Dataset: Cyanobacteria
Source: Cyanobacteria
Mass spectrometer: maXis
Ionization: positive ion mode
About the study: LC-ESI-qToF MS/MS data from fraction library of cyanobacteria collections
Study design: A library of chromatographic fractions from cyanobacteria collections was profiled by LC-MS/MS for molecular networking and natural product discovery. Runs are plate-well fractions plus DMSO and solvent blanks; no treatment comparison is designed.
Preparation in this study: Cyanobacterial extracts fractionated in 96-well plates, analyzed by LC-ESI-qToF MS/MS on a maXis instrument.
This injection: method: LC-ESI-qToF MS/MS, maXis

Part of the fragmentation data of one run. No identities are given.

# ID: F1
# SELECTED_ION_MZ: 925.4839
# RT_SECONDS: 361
* 313.2736	47
* 451.1542	58
* 497.3299	50
* 677.9628	45
* 789.9935	74
* 922.0087	1000
* 923.0109	316
* 923.4597	52
* 925.4762	129

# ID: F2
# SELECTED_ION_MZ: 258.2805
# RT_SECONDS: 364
* 113.0615	66
* 139.1095	47
* 144.8742	50
* 147.0139	47
* 155.1788	49
* 162.9719	70
* 207.1815	52
* 215.0305	48
* 219.1001	58
* 238.0853	44
* 240.1133	77
* 243.1697	45
* 256.3011	178
* 258.2784	1000

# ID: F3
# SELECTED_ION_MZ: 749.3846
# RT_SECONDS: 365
* 142.0613	91
* 239.2350	123
* 295.2145	104
* 313.2729	479
* 314.2793	93
* 494.2678	91
* 497.3039	126
* 498.3036	123
* 667.3555	88
* 669.3804	128
* 745.4006	128
* 747.3597	248
* 747.5458	322
* 749.3735	1000

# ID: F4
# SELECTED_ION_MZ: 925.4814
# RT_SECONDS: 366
* 239.2350	45
* 240.0768	45
* 261.1129	51
* 497.3085	79
* 677.9816	75
* 679.0007	73
* 701.3983	46
* 709.4379	45
* 789.9895	85
* 790.9804	48
* 922.0089	1000
* 923.0107	440
* 923.4608	57
* 925.4677	115

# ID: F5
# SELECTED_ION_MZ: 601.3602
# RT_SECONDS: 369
* 163.0454	89
* 239.2393	67
* 245.1504	68
* 265.1352	73
* 313.1574	71
* 313.2718	91
* 314.2819	104
* 345.1152	94
* 471.2388	63
* 497.3049	159
* 498.3122	116
* 519.0922	77
* 599.3335	207
* 601.3551	1000

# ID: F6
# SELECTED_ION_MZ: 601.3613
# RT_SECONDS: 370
* 97.0322	16
* 185.0384	20
* 208.0634	15
* 313.2705	68
* 345.1147	64
* 346.1137	33
* 366.1258	15
* 475.3189	19
* 497.3020	68
* 498.3068	52
* 499.2356	16
* 523.3177	17
* 599.3380	92
* 601.3536	1000

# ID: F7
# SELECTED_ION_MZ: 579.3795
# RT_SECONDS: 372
* 239.2326	95
* 313.2726	1000
* 314.2764	192
* 315.2832	83
* 331.2836	198
* 332.2843	85
* 399.3050	43
* 475.3276	73
* 476.3332	41

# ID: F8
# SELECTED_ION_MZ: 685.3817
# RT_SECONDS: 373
* 202.0136	124
* 219.0587	113
* 239.2363	122
* 313.2701	141
* 340.2891	135
* 351.1679	135
* 475.3314	206
* 489.0651	120
* 497.3035	334
* 508.7653	126
* 523.3178	152
* 683.3575	646
* 683.4261	790
* 685.3754	1000

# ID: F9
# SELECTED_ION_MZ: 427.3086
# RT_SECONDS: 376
* 115.0373	105
* 123.1175	114
* 127.1513	68
* 175.0653	63
* 192.1162	66
* 239.2423	91
* 253.1857	66
* 313.2721	101
* 366.2499	64
* 366.7592	114
* 369.2576	304
* 413.2871	278
* 425.3128	66
* 427.3035	1000

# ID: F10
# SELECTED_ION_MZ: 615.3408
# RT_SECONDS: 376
* 143.0188	43
* 165.1613	38
* 203.1040	35
* 207.0512	36
* 243.0826	56
* 313.2715	138
* 359.0954	54
* 460.3293	35
* 497.3062	198
* 498.3103	78
* 515.3125	45
* 600.3851	34
* 613.3463	128
* 615.3342	1000

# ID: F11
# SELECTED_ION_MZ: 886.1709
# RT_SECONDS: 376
* 259.1369	173
* 268.1412	89
* 366.2526	1000
* 366.7534	390
* 367.2549	104
* 375.2552	81
* 539.3885	833
* 539.8899	468
* 540.3915	209
* 541.3884	42
* 712.5255	97
* 713.0267	81

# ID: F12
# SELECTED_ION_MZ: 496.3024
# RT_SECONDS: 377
* 52.9826	75
* 147.0319	116
* 152.9861	78
* 170.9952	277
* 189.0055	93
* 207.0164	130
* 313.2695	111
* 323.1627	1000
* 323.6596	473
* 324.1622	237
* 325.1549	92
* 370.2077	87
* 407.0769	87
* 475.3221	161

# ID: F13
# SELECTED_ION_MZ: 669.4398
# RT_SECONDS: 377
* 170.9975	434
* 239.2384	80
* 313.2720	169
* 323.1606	928
* 323.6607	166
* 324.1615	85
* 383.2000	100
* 407.0855	178
* 431.3809	95
* 475.3257	191
* 496.2974	1000
* 496.7972	581
* 497.3000	353
* 667.3590	126

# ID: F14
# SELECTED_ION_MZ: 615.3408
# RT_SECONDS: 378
* 243.0795	59
* 258.2426	67
* 269.1196	48
* 275.1438	50
* 313.2733	160
* 314.2743	49
* 359.0944	152
* 440.2983	47
* 481.3366	52
* 497.3052	296
* 498.3203	134
* 515.3118	79
* 613.3538	223
* 615.3367	1000

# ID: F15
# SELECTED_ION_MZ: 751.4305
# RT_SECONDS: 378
* 277.0992	105
* 279.0828	80
* 313.2713	114
* 314.2772	69
* 383.1923	81
* 475.3084	72
* 495.1916	65
* 497.3058	264
* 539.3857	69
* 539.8881	83
* 747.3500	109
* 747.3925	78
* 749.3755	362
* 751.4214	1000

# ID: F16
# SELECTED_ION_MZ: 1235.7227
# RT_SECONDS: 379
* 629.3481	1000
* 630.3514	474
* 631.3608	151

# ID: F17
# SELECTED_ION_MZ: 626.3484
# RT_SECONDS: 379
* 189.0741	59
* 239.2361	73
* 313.2724	332
* 314.2758	84
* 373.1100	154
* 374.1134	61
* 427.3041	78
* 428.3021	56
* 446.3181	52
* 475.3295	58
* 497.3072	1000
* 498.3061	183
* 515.3129	60
* 626.3429	47

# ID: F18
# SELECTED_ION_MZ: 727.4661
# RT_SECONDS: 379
* 281.1279	56
* 313.2707	162
* 314.2798	44
* 383.2028	1000
* 384.2054	240
* 385.2133	57
* 497.3062	104
* 498.3130	54
* 549.3784	48
* 550.3699	49
* 567.3474	49
* 724.3874	61
* 725.4019	111
* 727.4584	583

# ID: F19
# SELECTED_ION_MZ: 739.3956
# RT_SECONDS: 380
* 259.1485	74
* 281.1331	70
* 313.2715	132
* 314.2774	69
* 327.1452	111
* 369.2359	48
* 383.2032	1000
* 384.2043	155
* 497.3044	196
* 498.3065	70
* 565.7274	50
* 737.4236	151
* 737.5004	87
* 739.3852	467

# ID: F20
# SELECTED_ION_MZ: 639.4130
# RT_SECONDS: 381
* 97.0995	29
* 109.0641	29
* 114.0943	31
* 260.9938	29
* 303.1591	33
* 313.2724	38
* 314.2818	48
* 447.6763	30
* 463.7431	31
* 497.4984	29
* 498.2089	29
* 536.0918	32
* 553.2985	39
* 639.4077	1000

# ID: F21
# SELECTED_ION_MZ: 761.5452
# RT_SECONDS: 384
* 125.0573	68
* 235.0944	64
* 311.0303	65
* 313.2701	132
* 357.1828	65
* 475.3432	82
* 497.3030	207
* 498.3075	87
* 583.3771	97
* 600.9949	65
* 757.2617	75
* 757.4052	72
* 759.4858	78
* 761.5375	1000

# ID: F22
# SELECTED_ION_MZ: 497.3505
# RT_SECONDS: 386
* 133.1011	87
* 139.0793	90
* 141.0523	202
* 169.0458	120
* 243.0840	313
* 244.0839	135
* 313.2711	1000
* 314.2724	234
* 353.1996	82
* 394.1908	100
* 481.3143	308
* 482.3142	90
* 495.3006	119
* 497.3434	106

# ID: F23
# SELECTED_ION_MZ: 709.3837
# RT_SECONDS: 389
* 165.1640	116
* 173.0830	113
* 266.0368	118
* 299.1119	120
* 313.2694	367
* 315.2847	129
* 374.2471	124
* 453.1353	202
* 478.2592	127
* 497.3044	769
* 498.3112	269
* 630.1998	118
* 664.7532	118
* 709.3782	1000

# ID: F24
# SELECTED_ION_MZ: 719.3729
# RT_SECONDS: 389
* 103.0374	90
* 143.0831	87
* 245.0450	201
* 287.0718	99
* 313.2715	323
* 314.2779	119
* 433.1926	88
* 497.3107	320
* 498.3104	100
* 518.2040	95
* 537.3386	114
* 538.3309	102
* 639.3748	114
* 719.3640	1000

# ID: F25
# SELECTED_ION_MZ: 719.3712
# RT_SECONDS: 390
* 137.0958	98
* 207.0054	98
* 239.2343	151
* 245.0477	132
* 313.2780	309
* 314.2809	98
* 497.3117	430
* 498.3136	117
* 537.3317	97
* 640.3664	103
* 715.4157	129
* 716.3909	107
* 717.3546	108
* 719.3649	1000

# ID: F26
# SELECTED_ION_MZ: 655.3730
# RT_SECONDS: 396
* 137.0578	35
* 313.2718	82
* 361.1882	32
* 373.1085	35
* 399.1216	60
* 399.1810	34
* 495.3177	64
* 496.3208	33
* 497.3068	114
* 498.3076	43
* 523.3248	69
* 652.3548	41
* 653.3608	34
* 655.3659	1000

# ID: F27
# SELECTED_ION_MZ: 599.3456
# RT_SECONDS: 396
* 119.0532	65
* 313.2692	94
* 314.2787	97
* 341.2549	65
* 343.1004	68
* 424.1974	66
* 476.5674	66
* 495.2414	73
* 497.3070	141
* 501.2339	72
* 538.2272	74
* 596.3911	86
* 597.3898	95
* 599.3378	1000

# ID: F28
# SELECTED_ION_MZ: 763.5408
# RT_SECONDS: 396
* 129.0795	66
* 311.1075	63
* 313.2693	196
* 371.1809	65
* 395.2734	233
* 396.2718	87
* 544.7383	68
* 553.3259	78
* 651.4056	81
* 730.9657	74
* 745.5073	74
* 761.4026	66
* 761.5148	183
* 763.5300	1000

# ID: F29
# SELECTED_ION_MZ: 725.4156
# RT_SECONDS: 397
* 149.0573	307
* 199.1443	238
* 263.0910	188
* 265.1189	191
* 313.2723	1000
* 341.3041	320
* 427.3059	215
* 436.1216	178
* 497.3048	647
* 498.3073	191
* 541.2695	234
* 636.2088	215
* 721.3701	195
* 723.3796	511

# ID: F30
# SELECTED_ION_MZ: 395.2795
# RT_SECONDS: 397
* 141.0573	37
* 197.1022	29
* 208.1236	33
* 222.0348	31
* 255.1402	29
* 271.1520	42
* 273.2784	31
* 283.2205	38
* 329.1624	33
* 356.1829	30
* 362.7103	30
* 384.1560	29
* 393.2116	50
* 395.2766	1000

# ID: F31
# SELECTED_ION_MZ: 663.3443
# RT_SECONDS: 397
* 95.0824	60
* 239.2357	80
* 245.1018	78
* 313.2727	239
* 315.1035	68
* 343.1032	67
* 475.3206	69
* 483.3252	71
* 496.7706	62
* 497.3079	362
* 498.3111	160
* 588.3092	65
* 599.3436	100
* 663.3376	1000

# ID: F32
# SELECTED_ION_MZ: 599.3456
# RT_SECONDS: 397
* 101.0231	72
* 116.0455	97
* 163.0784	79
* 240.1284	76
* 313.2720	114
* 327.1615	72
* 332.3003	72
* 345.1115	117
* 398.1558	79
* 475.3234	110
* 497.3060	246
* 498.3261	110
* 597.3745	188
* 599.3394	1000

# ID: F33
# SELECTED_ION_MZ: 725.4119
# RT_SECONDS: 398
* 137.0608	87
* 175.1074	127
* 185.0979	84
* 312.1263	86
* 313.2738	292
* 364.1833	84
* 497.3099	290
* 498.2354	84
* 498.3083	325
* 519.7361	90
* 694.3846	89
* 723.3215	90
* 723.3889	174
* 725.4035	1000

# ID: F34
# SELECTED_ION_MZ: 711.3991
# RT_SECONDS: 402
* 101.0611	53
* 221.0913	55
* 270.3137	69
* 271.1246	52
* 313.2748	186
* 314.2791	75
* 342.3111	54
* 366.2955	1000
* 367.2998	194
* 369.2588	60
* 497.3045	107
* 507.7063	60
* 709.3774	85
* 711.3911	152

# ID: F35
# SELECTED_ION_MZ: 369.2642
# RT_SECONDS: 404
* 197.0128	110
* 221.0425	95
* 270.3082	150
* 272.3252	104
* 279.1824	104
* 283.0229	95
* 305.2023	93
* 315.1720	129
* 341.2698	104
* 344.9969	110
* 359.7146	93
* 366.6856	95
* 367.3051	245
* 369.2593	1000

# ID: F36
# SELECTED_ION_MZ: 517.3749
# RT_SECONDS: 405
* 150.0649	67
* 163.0377	77
* 174.0241	69
* 218.1406	70
* 225.1027	79
* 314.3029	73
* 353.2144	72
* 399.2525	72
* 409.1268	74
* 425.2268	73
* 438.2575	69
* 452.5105	74
* 497.3473	118
* 517.3694	1000

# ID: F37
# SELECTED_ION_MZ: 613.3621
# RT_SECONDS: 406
* 137.1306	14
* 189.0720	13
* 205.0514	13
* 215.0973	13
* 239.2400	20
* 313.2711	48
* 357.1118	30
* 358.1156	27
* 497.3090	70
* 498.3103	42
* 610.4059	15
* 611.3543	13
* 611.3985	25
* 613.3552	1000

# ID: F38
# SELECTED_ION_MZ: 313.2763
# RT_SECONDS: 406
* 113.0191	56
* 135.9470	58
* 155.0000	212
* 158.9897	57
* 163.1114	56
* 173.0089	121
* 188.0745	72
* 199.0657	59
* 232.9267	56
* 257.2481	107
* 271.1245	72
* 310.1849	83
* 311.2186	80
* 313.2728	1000

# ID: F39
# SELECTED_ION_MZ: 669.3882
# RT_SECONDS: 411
* 195.1066	115
* 301.0936	115
* 313.2742	199
* 315.1074	111
* 377.1588	111
* 472.2062	115
* 475.3314	136
* 497.3076	206
* 599.3412	186
* 600.3411	122
* 609.3509	123
* 618.3346	127
* 667.3677	165
* 669.3799	1000

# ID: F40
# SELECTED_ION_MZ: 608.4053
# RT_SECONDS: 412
* 104.1392	215
* 113.1312	179
* 135.1199	208
* 239.2372	317
* 313.2728	1000
* 314.2736	375
* 331.2842	295
* 357.1100	199
* 411.3081	439
* 427.3028	199
* 429.3115	247
* 497.3155	426
* 499.3153	176
* 605.4060	224

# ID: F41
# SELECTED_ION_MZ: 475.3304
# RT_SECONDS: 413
* 145.0464	243
* 163.0071	239
* 199.0956	239
* 217.1063	535
* 235.0301	247
* 239.2349	337
* 313.2741	1000
* 314.2713	276
* 420.2101	395
* 431.2254	337
* 456.3454	317
* 472.2383	255
* 473.3456	440
* 475.3289	876

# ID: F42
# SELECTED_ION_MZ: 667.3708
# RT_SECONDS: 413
* 193.0486	184
* 244.0732	142
* 313.2722	204
* 337.1353	118
* 372.7006	116
* 475.3080	130
* 491.3338	156
* 497.3018	778
* 498.3097	260
* 499.3018	112
* 502.7184	118
* 505.3053	120
* 649.4128	140
* 667.3633	1000

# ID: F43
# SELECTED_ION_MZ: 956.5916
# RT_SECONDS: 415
* 197.1355	79
* 313.0934	102
* 313.2752	120
* 314.2835	105
* 389.7104	76
* 456.1707	74
* 493.3470	67
* 497.2979	69
* 522.6795	88
* 537.1375	67
* 622.3892	79
* 630.2535	70
* 666.3743	77
* 956.5828	1000

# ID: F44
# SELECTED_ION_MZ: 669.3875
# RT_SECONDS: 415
* 57.9070	103
* 164.9259	110
* 227.1973	112
* 296.0592	101
* 313.2715	241
* 417.1390	105
* 421.3038	122
* 490.1343	112
* 497.3082	477
* 498.3051	109
* 498.3237	133
* 599.3300	105
* 667.3597	350
* 669.3797	1000

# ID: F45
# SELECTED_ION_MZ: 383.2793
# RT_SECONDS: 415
* 94.0681	41
* 133.0963	41
* 147.9512	42
* 155.0014	50
* 163.0070	68
* 167.0823	46
* 216.9779	40
* 235.0086	40
* 278.0032	40
* 287.3276	42
* 343.1765	59
* 363.1647	45
* 368.2672	69
* 383.2749	1000

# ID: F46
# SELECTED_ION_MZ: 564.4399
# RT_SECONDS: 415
* 177.0886	78
* 235.0940	80
* 263.1133	67
* 311.1491	83
* 313.2704	120
* 314.2883	65
* 315.1693	93
* 378.6521	83
* 380.7772	75
* 399.7293	85
* 430.9207	83
* 558.3051	69
* 561.3877	94
* 564.4322	1000

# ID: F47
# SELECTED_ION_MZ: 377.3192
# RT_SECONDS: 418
* 163.0854	273
* 201.0190	73
* 204.0438	74
* 225.0135	70
* 227.0176	80
* 237.2351	81
* 247.0358	67
* 261.0869	95
* 279.0659	67
* 301.1425	67
* 355.1881	71
* 359.3068	281
* 360.3052	117
* 377.3163	1000

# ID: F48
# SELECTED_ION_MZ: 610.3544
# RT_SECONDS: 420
* 173.0810	91
* 185.0427	102
* 203.0545	67
* 243.0811	78
* 313.2720	384
* 314.2761	95
* 357.1143	328
* 411.3096	139
* 412.2982	64
* 457.3146	78
* 475.3276	83
* 497.3073	1000
* 498.3132	243
* 610.3538	151

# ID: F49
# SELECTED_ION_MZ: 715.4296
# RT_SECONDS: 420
* 239.2373	93
* 313.2788	165
* 314.2788	130
* 359.2128	87
* 383.2009	108
* 420.0594	90
* 497.3070	250
* 498.3109	107
* 556.3936	96
* 711.3920	213
* 712.3964	142
* 712.7755	90
* 713.3986	315
* 715.4241	1000

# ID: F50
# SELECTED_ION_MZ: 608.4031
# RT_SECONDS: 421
* 161.0995	186
* 173.0792	262
* 215.9798	251
* 231.1412	204
* 257.2488	294
* 258.0538	208
* 302.0962	197
* 313.2718	709
* 411.3120	254
* 413.1459	219
* 454.2071	215
* 497.3058	1000
* 599.8292	211
* 606.3685	262

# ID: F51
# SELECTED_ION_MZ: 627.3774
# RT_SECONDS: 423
* 97.0297	61
* 138.0691	65
* 189.0774	66
* 266.1534	66
* 295.0399	61
* 313.2662	106
* 433.2875	66
* 446.1825	60
* 475.3168	74
* 497.3083	312
* 498.3102	133
* 585.3856	80
* 625.3533	595
* 627.3696	1000

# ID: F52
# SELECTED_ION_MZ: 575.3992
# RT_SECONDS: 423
* 107.0471	62
* 127.0346	61
* 173.0866	69
* 189.1595	61
* 243.0820	287
* 313.2719	218
* 314.2740	152
* 317.1185	83
* 395.3288	1000
* 396.3315	330
* 411.3136	64
* 413.3439	96
* 445.1700	61
* 575.3995	267

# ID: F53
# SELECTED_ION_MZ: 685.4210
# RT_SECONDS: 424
* 173.0802	123
* 215.0943	123
* 253.1223	129
* 297.2764	116
* 313.2741	254
* 314.2710	295
* 385.1472	121
* 458.2106	170
* 469.2772	157
* 497.3114	131
* 614.3427	151
* 682.4843	140
* 683.3889	325
* 685.4150	1000

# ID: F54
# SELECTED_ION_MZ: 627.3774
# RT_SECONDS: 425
* 122.1105	81
* 153.0515	95
* 259.0813	75
* 313.2690	186
* 371.1289	122
* 428.2364	74
* 497.3075	253
* 498.3085	130
* 562.7918	71
* 570.6753	69
* 613.3456	74
* 618.7565	72
* 625.3525	287
* 627.3721	1000

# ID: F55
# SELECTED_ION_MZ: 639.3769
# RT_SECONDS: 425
* 155.1812	67
* 219.1088	52
* 239.2339	81
* 266.2479	51
* 290.1552	55
* 357.1152	70
* 497.3104	256
* 573.3788	58
* 595.3247	56
* 621.5665	57
* 626.3886	59
* 629.7352	56
* 637.4152	80
* 639.3688	1000

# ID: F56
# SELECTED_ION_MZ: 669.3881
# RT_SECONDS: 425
* 153.0491	81
* 179.0707	105
* 261.0807	72
* 313.2751	146
* 342.2855	72
* 406.1056	78
* 411.1253	79
* 446.2333	74
* 472.2374	84
* 491.3432	100
* 497.3126	166
* 513.2552	74
* 667.3619	1000
* 669.3858	364

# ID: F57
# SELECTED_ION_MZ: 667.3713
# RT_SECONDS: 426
* 313.2689	81
* 314.2845	100
* 322.2723	91
* 327.1764	52
* 411.1213	124
* 412.1413	63
* 439.3449	55
* 451.2124	52
* 497.3095	286
* 498.3107	130
* 505.3187	75
* 507.3214	52
* 665.4707	63
* 667.3667	1000

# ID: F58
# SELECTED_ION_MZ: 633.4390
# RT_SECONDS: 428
* 109.0974	80
* 151.1054	48
* 220.9372	55
* 313.2710	115
* 314.2663	82
* 337.0991	55
* 374.2740	56
* 383.1895	53
* 425.2353	53
* 453.3137	58
* 462.2316	51
* 538.2968	55
* 631.3564	109
* 633.4323	1000

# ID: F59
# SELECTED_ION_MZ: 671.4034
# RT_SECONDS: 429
* 313.2731	132
* 314.2729	41
* 415.1538	120
* 487.3281	40
* 491.3304	42
* 497.3074	81
* 498.3135	42
* 507.3647	72
* 508.3738	44
* 651.4146	43
* 667.3613	59
* 668.3729	70
* 669.3799	172
* 671.3967	1000

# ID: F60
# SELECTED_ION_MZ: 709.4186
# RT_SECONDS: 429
* 239.2364	61
* 243.0816	76
* 313.2734	84
* 314.2760	80
* 315.1088	90
* 365.1174	50
* 369.1501	80
* 453.1743	73
* 497.3112	193
* 498.3109	73
* 526.4637	55
* 555.2726	47
* 569.3250	64
* 709.4124	1000
